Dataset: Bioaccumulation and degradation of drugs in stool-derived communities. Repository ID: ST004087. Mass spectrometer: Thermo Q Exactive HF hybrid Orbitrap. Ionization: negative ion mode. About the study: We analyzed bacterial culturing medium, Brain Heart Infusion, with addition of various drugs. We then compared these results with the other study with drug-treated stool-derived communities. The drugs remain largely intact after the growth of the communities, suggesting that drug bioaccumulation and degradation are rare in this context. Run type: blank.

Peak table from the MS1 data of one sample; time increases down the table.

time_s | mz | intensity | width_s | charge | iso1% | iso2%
43 | 197.963 | 8.2e4 | 6 | - | - | -
43 | 149.994 | 6.1e4 | 18 | - | - | -
43 | 296.999 | 3.6e4 | 4 | - | - | -
43 | 312.965 | 3.4e4 | 2 | - | - | -
43 | 581.527 | 3.0e4 | 4 | - | - | -
43 | 188.949 | 1.6e5 | 2 | - | - | -
43 | 261.078 | 4.5e4 | 4 | - | - | -
44 | 215.056 | 1.5e5 | 14 | - | - | -
44 | 157.011 | 6.9e4 | 5 | - | - | -
44 | 362.993 | 6.0e4 | 2 | - | - | -
44 | 190.882 | 4.6e4 | 3 | - | - | -
44 | 128.009 | 3.9e4 | 3 | - | - | -
44 | 132.923 | 3.8e4 | 7 | - | - | -
44 | 68.984 | 3.0e4 | 5 | - | - | -
44 | 346.003 | 1.7e5 | 8 | - | - | -
44 | 195.086 | 1.4e5 | 12 | - | - | -
44 | 319.231 | 7.0e4 | 6 | - | - | -
44 | 97.029 | 6.8e4 | 4 | - | - | -
44 | 524.925 | 6.6e4 | 3 | - | - | -
44 | 221.082 | 4.4e4 | 10 | - | - | -
44 | 185.002 | 3.6e4 | 3 | - | - | -
45 | 335.974 | 1.9e5 | 8 | - | - | -
45 | 159.029 | 1.5e5 | 8 | - | - | -
45 | 397.000 | 1.3e5 | 9 | - | - | -
45 | 377.180 | 1.1e5 | 2 | - | - | -
45 | 351.045 | 4.9e4 | 15 | - | - | -
45 | 383.034 | 4.4e4 | 3 | - | - | -
45 | 447.028 | 3.7e4 | 4 | - | - | -
45 | 242.990 | 3.7e4 | 2 | - | - | -
45 | 291.200 | 2.0e5 | 7 | - | - | -
45 | 199.805 | 7.2e4 | 5 | - | - | -
45 | 226.978 | 6.2e4 | 9 | - | - | -
45 | 265.011 | 5.7e4 | 21 | - | - | -
45 | 82.069 | 5.2e4 | 4 | - | - | -
45 | 285.037 | 4.1e4 | 2 | - | - | -
45 | 417.037 | 3.8e4 | 8 | - | - | -
45 | 277.184 | 2.2e5 | 9 | - | - | -
45 | 459.065 | 1.3e5 | 6 | - | - | -
45 | 251.015 | 6.8e4 | 10 | - | - | -
45 | 405.017 | 5.1e4 | 8 | - | - | -
45 | 253.030 | 4.9e4 | 8 | - | - | -
45 | 231.051 | 4.9e4 | 4 | - | - | -
45 | 146.971 | 4.4e4 | 5 | - | - | -
45 | 200.092 | 3.4e4 | 4 | - | - | -
46 | 191.013 | 1.7e5 | 14 | - | - | -
46 | 403.935 | 8.7e4 | 8 | - | - | -
46 | 487.951 | 6.3e4 | 3 | - | - | -
46 | 196.023 | 4.8e4 | 5 | - | - | -
46 | 369.045 | 2.1e5 | 2 | - | - | -
46 | 159.007 | 2.0e5 | 7 | - | - | -
46 | 230.960 | 1.9e5 | 3 | - | - | -
46 | 305.216 | 1.6e5 | 8 | - | - | -
46 | 217.071 | 1.5e5 | 5 | - | - | -
46 | 165.019 | 1.5e5 | 9 | - | - | -
46 | 337.107 | 1.4e5 | 2 | - | - | -
46 | 180.066 | 9.4e4 | 8 | - | - | -
46 | 320.981 | 8.5e4 | 8 | - | - | -
46 | 170.987 | 8.1e4 | 5 | - | - | -
46 | 173.022 | 6.0e4 | 6 | - | - | -
46 | 265.030 | 5.8e4 | 4 | - | - | -
46 | 413.025 | 5.7e4 | 6 | - | - | -
46 | 140.035 | 4.6e4 | 13 | - | - | -
46 | 261.018 | 4.5e4 | 3 | - | - | -
47 | 267.010 | 1.2e5 | 6 | - | - | -
47 | 275.114 | 1.0e5 | 4 | - | - | -
47 | 90.987 | 8.4e4 | 29 | - | - | -
47 | 369.019 | 7.7e4 | 5 | - | - | -
47 | 126.904 | 7.0e4 | 5 | - | - | -
47 | 373.011 | 6.9e4 | 12 | - | - | -
47 | 397.030 | 6.8e4 | 8 | - | - | -
47 | 337.013 | 6.8e4 | 8 | - | - | -
47 | 395.035 | 6.4e4 | 8 | - | - | -
47 | 334.997 | 6.0e4 | 6 | - | - | -
47 | 377.044 | 5.0e4 | 5 | - | - | -
47 | 419.016 | 4.6e4 | 11 | - | - | -
47 | 192.932 | 4.5e4 | 6 | - | - | -
47 | 161.045 | 2.4e5 | 9 | - | - | -
47 | 318.984 | 2.3e5 | 8 | - | - | -
47 | 319.057 | 1.1e5 | 8 | - | - | -
47 | 72.992 | 1.1e5 | 12 | - | - | -
47 | 217.013 | 1.0e5 | 5 | - | - | -
47 | 374.010 | 1.0e5 | 6 | - | - | -
47 | 279.085 | 9.5e4 | 5 | - | - | -
47 | 535.084 | 9.5e4 | 6 | - | - | -
47 | 341.004 | 8.7e4 | 7 | - | - | -
47 | 142.995 | 7.8e4 | 7 | - | - | -
47 | 189.017 | 6.6e4 | 11 | - | - | -
47 | 249.019 | 6.4e4 | 10 | - | - | -
47 | 211.000 | 5.9e4 | 72 | - | - | -
47 | 286.996 | 5.6e4 | 6 | - | - | -
47 | 183.780 | 2.6e5 | 3 | - | - | -
47 | 182.388 | 2.4e5 | 4 | - | - | -
47 | 301.982 | 1.4e5 | 5 | - | - | -
47 | 353.024 | 1.2e5 | 9 | - | - | -
47 | 261.098 | 1.1e5 | 7 | - | - | -
47 | 235.004 | 1.1e5 | 5 | - | - | -
47 | 363.029 | 1.1e5 | 6 | - | - | -
47 | 207.008 | 1.1e5 | 4 | - | - | -
47 | 175.002 | 1.0e5 | 12 | - | - | -
47 | 82.070 | 9.9e4 | 3 | - | - | -
47 | 253.010 | 9.3e4 | 8 | - | - | -
47 | 307.003 | 8.2e4 | 28 | - | - | -
47 | 351.028 | 8.0e4 | 7 | - | - | -
47 | 165.074 | 7.8e4 | 16 | - | - | -
47 | 138.085 | 7.8e4 | 2 | - | - | -
47 | 381.019 | 7.6e4 | 6 | - | - | -
47 | 328.016 | 7.4e4 | 7 | - | - | -
47 | 403.022 | 7.3e4 | 4 | - | - | -
47 | 111.006 | 7.3e4 | 12 | - | - | -
47 | 401.006 | 6.8e4 | 5 | - | - | -
47 | 83.049 | 6.6e4 | 6 | - | - | -
47 | 68.013 | 4.8e4 | 73 | - | - | -
48 | 312.010 | 1.3e5 | 8 | - | - | -
48 | 421.091 | 1.2e5 | 6 | - | - | -
48 | 272.979 | 1.2e5 | 8 | - | - | -
48 | 245.067 | 1.2e5 | 3 | - | - | -
48 | 285.008 | 1.1e5 | 7 | - | - | -
48 | 138.019 | 1.1e5 | 86 | - | - | -
48 | 91.793 | 1.0e5 | 4 | - | - | -
48 | 129.030 | 1.0e5 | 8 | - | - | -
48 | 315.027 | 9.8e4 | 7 | - | - | -
48 | 136.070 | 9.7e4 | 5 | - | - | -
48 | 281.025 | 9.6e4 | 8 | - | - | -
48 | 329.024 | 9.1e4 | 5 | - | - | -
48 | 335.015 | 8.5e4 | 8 | - | - | -
48 | 204.993 | 8.1e4 | 9 | - | - | -
48 | 178.051 | 7.0e4 | 3 | - | - | -
48 | 122.024 | 6.7e4 | 16 | - | - | -
48 | 361.012 | 6.7e4 | 4 | - | - | -
48 | 379.023 | 6.4e4 | 10 | - | - | -
48 | 175.061 | 5.9e4 | 10 | - | - | -
48 | 153.030 | 5.8e4 | 7 | - | - | -
48 | 119.024 | 5.6e4 | 3 | - | - | -
48 | 303.008 | 5.5e4 | 24 | - | - | -
48 | 329.140 | 2.2e5 | 4 | - | - | -
48 | 405.128 | 1.6e5 | 4 | - | - | -
48 | 323.014 | 1.4e5 | 8 | - | - | -
48 | 114.019 | 1.3e5 | 70 | - | - | -
48 | 465.101 | 1.2e5 | 4 | - | - | -
48 | 347.918 | 1.1e5 | 6 | - | - | -
48 | 279.070 | 1.0e5 | 8 | - | - | -
48 | 450.094 | 9.8e4 | 4 | - | - | -
48 | 82.953 | 9.4e4 | 6 | - | - | -
48 | 91.794 | 8.9e4 | 5 | - | - | -
48 | 317.043 | 6.4e4 | 5 | - | - | -
48 | 309.959 | 6.4e4 | 2 | - | - | -
48 | 165.000 | 6.4e4 | 9 | - | - | -
48 | 98.955 | 5.6e4 | 12 | - | - | -
48 | 313.012 | 5.6e4 | 13 | - | - | -
48 | 289.093 | 5.5e4 | 4 | - | - | -
48 | 164.016 | 5.2e4 | 11 | - | - | -
49 | 484.087 | 2.1e5 | 5 | - | - | -
49 | 123.044 | 2.0e5 | 8 | - | - | -
49 | 187.061 | 1.8e5 | 7 | - | - | -
49 | 351.124 | 1.1e5 | 6 | - | - | -
49 | 321.018 | 1.1e5 | 40 | - | - | -
49 | 319.039 | 1.1e5 | 8 | - | - | -
49 | 265.148 | 9.9e4 | 6 | - | - | -
49 | 339.009 | 8.9e4 | 8 | - | - | -
49 | 112.998 | 8.5e4 | 5 | - | - | -
49 | 327.069 | 8.5e4 | 7 | - | - | -
49 | 155.012 | 7.2e4 | 7 | - | - | -
49 | 263.014 | 7.0e4 | 14 | - | - | -
49 | 315.010 | 6.5e4 | 5 | - | - | -
49 | 222.983 | 6.0e4 | 4 | - | - | -
49 | 431.016 | 4.9e4 | 7 | - | - | -
49 | 169.086 | 4.5e4 | 4 | - | - | -
49 | 310.952 | 2.6e5 | 6 | - | - | -
49 | 268.060 | 2.3e5 | 8 | - | - | -
49 | 223.000 | 8.0e4 | 3 | - | - | -
49 | 267.044 | 7.8e4 | 8 | - | - | -
49 | 311.015 | 7.0e4 | 3 | - | - | -
49 | 307.019 | 5.8e4 | 3 | - | - | -
50 | 189.057 | 1.9e5 | 5 | - | - | -
50 | 171.046 | 1.6e5 | 7 | - | - | -
50 | 194.988 | 1.6e5 | 36 | - | - | -
50 | 271.096 | 1.6e5 | 3 | - | - | -
50 | 162.982 | 1.2e5 | 13 | - | - | -
50 | 325.073 | 1.1e5 | 5 | - | - | -
50 | 100.003 | 1.0e5 | 13 | - | - | -
50 | 327.017 | 9.8e4 | 7 | - | - | -
50 | 207.931 | 9.6e4 | 40 | - | - | -
50 | 322.081 | 8.9e4 | 2 | - | - | -
50 | 474.943 | 8.4e4 | 9 | - | - | -
50 | 369.036 | 8.4e4 | 4 | - | - | -
50 | 284.010 | 8.0e4 | 7 | - | - | -
50 | 141.016 | 7.9e4 | 9 | - | - | -
50 | 134.013 | 7.7e4 | 3 | - | - | -
50 | 419.034 | 7.2e4 | 7 | - | - | -
50 | 405.932 | 6.5e4 | 7 | - | - | -
50 | 185.045 | 6.5e4 | 3 | - | - | -
50 | 103.919 | 6.3e4 | 13 | - | - | -
50 | 385.031 | 6.1e4 | 19 | - | - | -
50 | 209.078 | 5.6e4 | 2 | - | - | -
50 | 241.041 | 1.7e5 | 8 | - | - | -
50 | 217.052 | 1.4e5 | 8 | - | - | -
50 | 429.065 | 8.2e4 | 4 | - | - | -
50 | 383.015 | 7.3e4 | 5 | - | - | -
50 | 343.021 | 5.8e4 | 13 | - | - | -
50 | 350.994 | 5.7e4 | 4 | - | - | -
